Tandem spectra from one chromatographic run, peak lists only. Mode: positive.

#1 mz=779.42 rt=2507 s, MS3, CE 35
mz,intensity
680.455,999
762.548,899
761.479,675
751.569,629
581.397,515
468.278,350
744.475,315
666.427,304
339.225,251
648.397,226
554.302,221
734.510,148
564.471,112
631.543,105

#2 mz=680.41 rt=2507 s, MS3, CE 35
mz,intensity
652.410,999
663.430,948
662.411,944
468.338,615
645.391,421
549.266,385
567.471,341
581.333,332
450.053,214
339.239,191
455.219,185
566.217,130
226.041,129
635.356,103

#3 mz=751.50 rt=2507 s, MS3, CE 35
mz,intensity
733.461,999
707.408,136
715.482,130
716.454,110
537.494,108
734.515,94
723.615,85
638.445,50
519.245,43
689.574,37
308.157,24
409.404,23
391.235,22
650.559,18

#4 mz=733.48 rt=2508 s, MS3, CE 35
mz,intensity
715.488,999
537.412,401
716.574,278
705.574,236
689.526,188
519.405,145
620.654,131
308.204,104
698.401,78
391.327,75
605.496,58
688.450,41
409.302,41
602.566,35

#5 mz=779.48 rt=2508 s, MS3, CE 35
mz,intensity
680.501,999
761.493,745
762.570,727
751.502,581
581.365,371
468.330,340
744.412,284
666.564,232
339.253,200
423.104,135
662.481,130
648.371,130
734.288,123
554.398,115

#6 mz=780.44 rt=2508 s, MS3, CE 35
mz,intensity
762.429,999
680.437,578
761.421,451
751.516,401
763.470,326
581.327,323
744.457,260
681.426,244
468.317,235
554.363,180
666.446,170
752.497,166
648.481,157
339.174,136

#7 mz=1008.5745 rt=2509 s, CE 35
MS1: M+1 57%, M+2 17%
mz,intensity
779.436,999
680.404,237
991.581,93
751.501,75
581.312,47
761.455,46
468.393,38
762.485,34
666.413,33
567.436,21
876.537,18
554.396,16
648.322,15
339.307,14

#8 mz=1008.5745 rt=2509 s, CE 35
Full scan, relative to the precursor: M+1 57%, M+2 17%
mz,intensity
779.464,999
780.521,465
680.444,222
681.445,106
991.606,78
751.565,66
762.549,60
992.650,51
761.574,45
468.291,41
581.439,39
752.618,38
666.489,28
567.409,26

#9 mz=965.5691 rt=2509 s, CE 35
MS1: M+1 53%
mz,intensity
751.485,999
733.453,626
752.497,405
947.554,354
734.470,323
948.560,273
650.458,205
852.585,152
537.359,108
716.532,102
755.431,99
715.492,98
707.494,97
723.524,86

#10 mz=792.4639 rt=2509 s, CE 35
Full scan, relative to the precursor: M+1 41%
mz,intensity
564.432,999
546.414,349
451.236,70
536.401,63
567.525,39
434.193,27
339.283,19
661.476,17
774.457,15

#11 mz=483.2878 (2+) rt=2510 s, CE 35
mz,intensity
474.305,999
751.445,524
650.451,480
316.229,182
474.954,112
421.316,105
215.100,101
465.531,88
424.676,74
545.347,72
522.425,64
733.334,43
461.413,41
460.312,39

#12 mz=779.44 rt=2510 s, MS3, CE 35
mz,intensity
680.455,999
762.485,895
761.479,838
751.443,632
581.345,431
666.362,345
468.267,292
648.342,283
744.598,274
339.234,269
554.303,179
734.549,126
664.430,125
564.357,107

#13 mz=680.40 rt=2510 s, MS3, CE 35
mz,intensity
662.510,999
663.429,741
652.460,710
581.434,694
468.316,579
549.230,344
567.222,220
645.487,199
451.285,181
547.970,134
226.026,123
339.393,114
484.306,104
356.084,102

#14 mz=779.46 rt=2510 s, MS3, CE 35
mz,intensity
680.482,999
762.514,679
751.471,661
761.451,659
581.291,423
468.217,326
744.475,315
648.407,223
666.440,208
339.299,172
554.367,161
734.341,136
423.441,92
563.326,88

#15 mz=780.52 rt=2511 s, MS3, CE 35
mz,intensity
762.563,999
681.458,925
763.534,914
752.502,613
582.490,325
745.554,306
468.287,248
680.422,235
751.472,232
761.588,207
667.490,182
649.485,156
555.388,149
648.627,143

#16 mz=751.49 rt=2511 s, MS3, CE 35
mz,intensity
733.480,999
707.456,167
537.440,132
715.378,104
734.538,87
723.594,82
716.593,52
650.479,39
705.464,31
638.416,25
689.309,23
308.305,21
698.434,21
391.348,20

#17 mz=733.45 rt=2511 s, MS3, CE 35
mz,intensity
715.500,999
537.373,355
716.450,264
689.516,199
705.623,182
519.423,120
620.484,108
391.369,96
587.381,45
409.412,38
698.417,38
308.241,36
426.464,27
697.419,23

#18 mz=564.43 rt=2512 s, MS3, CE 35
mz,intensity
546.409,999
536.432,124
451.293,116
339.275,65
226.205,50
434.257,43
547.382,34
321.327,23
323.054,23
436.495,11
435.566,10
433.266,10

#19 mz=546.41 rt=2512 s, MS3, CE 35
mz,intensity
321.295,999
529.394,300
323.182,242
528.322,188
224.163,170
278.057,119
306.030,75
207.194,71
418.451,69
305.413,66
322.183,62
303.390,56
340.187,54
209.051,37

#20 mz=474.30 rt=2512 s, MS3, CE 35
mz,intensity
417.893,999
465.636,479
211.077,181
369.338,157
415.707,107
401.844,105
421.376,99
409.306,98
408.455,82
456.758,78
407.278,52
426.341,48
182.883,44
215.149,34

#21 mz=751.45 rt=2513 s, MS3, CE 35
mz,intensity
733.444,999
715.331,211
707.416,132
537.403,124
723.502,85
734.475,82
716.427,81
638.424,58
689.504,46
308.197,42
391.194,33
409.405,31
620.386,23
690.640,23

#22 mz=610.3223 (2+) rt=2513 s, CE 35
mz,intensity
525.467,999
1049.600,96
805.467,78
560.895,26
526.639,20
1050.655,18
806.544,17
740.435,16
1072.618,16
245.051,14
415.287,12

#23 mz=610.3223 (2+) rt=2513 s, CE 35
mz,intensity
525.548,999
805.462,68
1049.532,68
1050.560,38
526.487,31
806.461,25
740.447,15
1072.486,12
480.311,11
887.462,10

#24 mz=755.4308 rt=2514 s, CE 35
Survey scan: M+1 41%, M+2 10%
mz,intensity
624.352,999
585.378,645
525.391,98
737.424,94
607.463,35
454.291,34
606.425,27
596.405,20
507.296,18
355.237,10

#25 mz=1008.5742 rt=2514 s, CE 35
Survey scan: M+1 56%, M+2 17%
mz,intensity
779.421,999
680.489,257
991.524,81
751.536,70
761.478,48
581.342,47
666.453,39
762.576,34
468.450,28
567.323,25
876.634,18
554.376,17
339.258,17
648.354,16

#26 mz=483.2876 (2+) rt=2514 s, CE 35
mz,intensity
474.351,999
751.451,493
650.505,407
316.232,182
421.272,97
215.197,84
424.749,73
465.498,60
545.413,55
460.260,52
522.370,52
415.824,49
733.491,42
444.215,30

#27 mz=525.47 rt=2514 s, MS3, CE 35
mz,intensity
245.102,999
217.169,525
403.407,488
480.434,209
333.288,205
477.023,203
516.381,95
186.228,77
342.173,47
218.214,41
227.152,38
471.474,36
517.090,34
502.948,28

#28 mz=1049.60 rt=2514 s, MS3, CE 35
mz,intensity
902.405,999
805.499,597
658.256,407
717.057,210
570.133,178
717.731,121
827.184,114
746.680,111
769.222,100
415.393,97
307.910,86
1031.512,85
473.111,81
542.360,78

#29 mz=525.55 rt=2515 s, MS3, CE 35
mz,intensity
245.110,999
217.134,480
403.261,340
403.951,180
516.558,128
476.928,114
480.438,105
471.327,75
333.103,58
394.608,42
477.542,41
246.167,39
451.882,36
218.204,33

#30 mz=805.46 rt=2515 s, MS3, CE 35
mz,intensity
658.574,999
480.468,666
530.549,407
579.425,377
473.450,247
787.798,211
708.926,181
769.289,158
659.680,117
326.207,82
481.645,64
512.555,62
413.205,53
259.151,50

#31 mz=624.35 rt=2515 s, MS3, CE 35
mz,intensity
607.394,999
606.415,717
596.436,424
454.346,259
355.160,210
589.509,200
510.317,150
226.119,133
525.453,76
495.190,60
381.198,60
492.219,60
579.343,59
437.339,44

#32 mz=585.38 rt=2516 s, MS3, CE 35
mz,intensity
454.304,999
355.220,223
226.117,129
568.446,118
426.288,112
567.383,101
437.204,45
550.463,21
549.414,18
385.138,14
367.185,13
539.184,10
357.214,10

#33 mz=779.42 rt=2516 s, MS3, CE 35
mz,intensity
680.500,999
762.446,787
761.455,778
751.456,634
581.385,436
744.539,433
468.346,340
666.528,309
648.342,296
554.336,244
339.188,229
734.393,181
423.226,151
652.129,104

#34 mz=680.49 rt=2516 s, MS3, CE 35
mz,intensity
663.441,999
662.370,724
468.310,649
581.396,610
652.459,610
567.346,480
549.498,398
645.473,387
339.177,218
422.272,183
455.220,161
450.192,145
226.208,115
566.399,113

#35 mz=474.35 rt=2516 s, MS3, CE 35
mz,intensity
417.855,999
465.549,458
211.141,145
415.777,145
421.245,142
369.266,132
456.708,93
183.066,88
409.467,72
401.895,59
424.813,57
426.323,55
408.864,52
452.320,45

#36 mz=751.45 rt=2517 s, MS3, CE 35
mz,intensity
733.378,999
707.469,131
537.458,117
723.540,95
734.528,85
715.586,65
716.513,62
638.496,48
714.920,43
620.439,37
308.430,36
689.346,33
391.273,23
650.378,23

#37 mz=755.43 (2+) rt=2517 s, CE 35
mz,intensity
624.344,999
585.360,613
737.377,89
525.379,82
454.361,45
607.468,36
606.430,25
596.401,19
507.345,13

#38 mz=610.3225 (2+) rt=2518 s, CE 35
mz,intensity
525.475,999
1049.527,106
805.493,78
1050.753,17
561.111,17
806.529,16
245.149,14
902.427,12
740.425,12
526.506,11
1072.516,11
952.409,11
415.323,11

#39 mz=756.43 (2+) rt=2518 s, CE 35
mz,intensity
624.385,999
625.460,816
585.367,707
586.457,463
525.251,108
737.396,84
738.466,72
607.449,61
526.380,51
454.370,44
455.379,31
508.322,26
608.313,24
606.363,24

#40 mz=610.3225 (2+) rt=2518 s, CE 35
mz,intensity
525.366,999
525.969,577
805.480,105
1049.545,99
1050.539,64
561.082,33
806.526,32
480.341,24
740.490,24
527.178,20
887.496,18
333.271,14
1073.573,14
1072.533,13

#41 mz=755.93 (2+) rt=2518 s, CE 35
mz,intensity
624.371,999
585.402,604
525.405,110
737.428,107
607.447,34
454.326,34
606.365,27
625.414,17
596.401,16
507.401,16
355.288,15
738.533,10

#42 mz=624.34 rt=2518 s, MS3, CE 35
mz,intensity
607.420,999
606.385,601
596.426,390
589.298,269
454.220,224
355.213,197
226.077,123
510.252,104
525.304,82
399.325,69
507.340,67
495.313,65
579.162,63
381.166,40

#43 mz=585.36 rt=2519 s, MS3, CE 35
mz,intensity
454.246,999
355.190,218
226.072,116
567.289,101
568.510,101
426.342,85
437.365,49
498.537,19
539.182,18
209.193,16
357.268,15
550.341,14
338.215,13
367.306,13

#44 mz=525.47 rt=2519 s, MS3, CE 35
mz,intensity
245.108,999
403.508,691
217.123,639
480.395,249
476.776,247
246.087,67
333.562,57
471.521,45
186.151,44
453.048,37
481.118,34
516.288,28
326.065,24
451.812,22

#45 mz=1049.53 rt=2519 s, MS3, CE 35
mz,intensity
902.515,999
805.530,822
658.271,316
774.314,294
717.443,257
1031.669,242
1013.510,118
689.390,112
952.517,85
570.317,78
432.473,57
701.365,57
425.274,53
445.366,47

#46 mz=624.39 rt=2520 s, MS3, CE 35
mz,intensity
607.384,999
606.352,787
596.380,484
589.368,367
454.316,216
226.070,139
510.100,125
355.226,121
507.323,101
579.335,89
509.356,85
525.318,83
490.154,75
495.309,71

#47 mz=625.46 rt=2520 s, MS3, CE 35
mz,intensity
608.351,999
607.414,534
597.449,300
590.248,212
455.315,145
606.774,101
580.451,101
526.273,99
355.299,91
491.302,82
356.246,82
510.325,76
596.663,67
511.274,65

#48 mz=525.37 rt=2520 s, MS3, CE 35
mz,intensity
245.035,999
403.433,825
217.169,476
476.881,166
246.075,146
333.251,133
477.484,96
480.288,93
471.360,71
315.304,63
516.636,56
512.668,46
326.204,37
334.246,33

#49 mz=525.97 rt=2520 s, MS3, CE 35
mz,intensity
245.033,999
217.202,630
403.257,455
403.976,223
480.269,170
333.246,139
246.219,97
477.157,83
471.220,75
218.100,74
516.289,53
517.005,41
461.548,41
227.133,38

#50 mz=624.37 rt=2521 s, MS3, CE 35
mz,intensity
607.322,999
606.402,691
596.476,457
454.298,312
589.309,272
355.178,240
226.137,183
507.407,109
510.221,96
525.247,90
492.178,81
381.179,79
399.172,74
509.235,69

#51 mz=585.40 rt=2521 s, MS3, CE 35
mz,intensity
454.318,999
355.195,249
567.362,126
226.058,122
568.468,119
426.282,79
437.203,25
498.300,20
549.317,16
209.168,16

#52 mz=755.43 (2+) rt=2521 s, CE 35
mz,intensity
624.384,999
585.357,647
525.395,107
737.380,103
607.474,40
454.250,39
606.290,35
596.473,24
355.219,18
507.337,13
719.464,11

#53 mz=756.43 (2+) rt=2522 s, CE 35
mz,intensity
624.393,999
585.397,636
625.462,479
586.396,281
525.341,121
737.376,96
738.394,62
607.380,50
454.278,39
526.296,33
606.361,26
508.374,17
507.382,17
355.321,17

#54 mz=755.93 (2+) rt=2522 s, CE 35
mz,intensity
624.369,999
585.377,629
525.287,96
737.390,91
454.301,37
606.432,29
607.479,26
596.440,14
507.374,13
625.519,12
355.269,10

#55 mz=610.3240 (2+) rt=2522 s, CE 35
mz,intensity
525.493,999
1049.569,87
805.464,80
1050.652,27
560.941,21
526.706,18
740.427,17
806.535,13
333.311,11
245.085,11
1072.592,10

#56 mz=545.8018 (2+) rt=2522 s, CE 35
mz,intensity
460.834,999
920.559,124
461.516,67
676.504,51
823.489,12
921.576,12
496.346,10

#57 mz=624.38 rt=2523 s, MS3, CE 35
mz,intensity
607.476,999
606.419,932
596.420,477
454.183,322
589.338,316
355.295,213
226.169,161
507.260,121
525.400,97
509.398,97
510.329,95
490.326,81
579.419,74
381.148,71

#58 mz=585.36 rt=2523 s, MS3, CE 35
mz,intensity
454.280,999
355.172,224
226.151,113
567.344,113
568.448,94
426.316,86
550.467,28
437.375,23
357.198,20
229.148,20
498.282,17

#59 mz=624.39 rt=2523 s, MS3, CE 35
mz,intensity
607.454,999
606.413,480
596.451,424
454.386,217
589.203,206
226.136,133
355.303,117
507.384,88
510.150,85
579.443,71
495.198,61
525.416,47
509.465,42
372.363,42

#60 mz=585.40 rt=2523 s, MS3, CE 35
mz,intensity
454.320,999
355.251,247
226.098,130
568.394,103
567.343,98
426.361,72
550.401,31
357.059,19
549.352,19
437.265,18
498.441,16
209.080,16
258.082,15
436.394,14

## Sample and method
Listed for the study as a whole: food metagenome, blank sample
MS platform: LTQ-FT (Thermo Fisher Scientific)
Sample: organism: food metagenome; food: Cheeses (processed)
Dataset: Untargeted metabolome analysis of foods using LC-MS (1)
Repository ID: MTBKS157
